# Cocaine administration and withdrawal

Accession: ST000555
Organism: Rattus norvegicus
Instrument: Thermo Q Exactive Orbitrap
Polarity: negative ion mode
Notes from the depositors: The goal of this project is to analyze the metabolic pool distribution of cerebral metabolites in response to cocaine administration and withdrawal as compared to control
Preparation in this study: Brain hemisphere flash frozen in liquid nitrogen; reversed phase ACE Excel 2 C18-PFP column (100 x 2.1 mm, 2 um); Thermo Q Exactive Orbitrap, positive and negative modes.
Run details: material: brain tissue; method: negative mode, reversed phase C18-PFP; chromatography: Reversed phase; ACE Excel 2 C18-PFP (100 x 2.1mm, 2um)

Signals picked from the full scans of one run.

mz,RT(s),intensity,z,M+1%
385.0,319,7.0e4,-,-
503.9,319,5.6e4,-,-
633.8,319,4.8e4,-,-
632.8,319,4.8e4,-,-
277.3,320,1.5e7,1,21
554.6,320,3.6e5,-,-
530.8,320,6.7e5,-,-
325.2,320,6.1e5,1,21
265.2,320,1.4e5,1,31
553.9,320,8.5e4,-,-
939.0,320,5.9e4,-,-
532.9,320,5.8e4,-,-
253.2,320,7.9e7,1,16
506.9,320,8.0e6,1,35
506.2,320,2.1e6,-,-
298.9,320,1.2e6,1,22
324.3,320,1.4e5,-,-
875.9,320,1.2e5,1,31
584.3,320,6.7e4,-,-
900.4,320,6.6e4,1,82
901.2,320,6.0e4,-,-
337.1,320,5.6e4,-,-
641.5,320,3.9e4,-,-
619.3,321,6.8e5,1,32
496.0,321,1.3e5,1,21
520.2,321,9.7e4,-,-
286.1,321,8.4e4,-,-
518.9,321,5.9e4,-,-
900.6,321,5.5e4,-,-
585.2,321,5.3e4,-,-
760.7,321,4.2e4,-,-
857.6,321,4.1e4,-,-
864.4,321,4.0e4,-,-
241.3,321,3.6e6,1,15
365.4,321,1.6e5,1,31
701.2,321,3.9e4,-,-
595.3,322,1.4e6,1,33
617.3,322,4.6e4,-,-
235.2,322,4.1e4,-,-
327.3,322,2.2e6,1,22
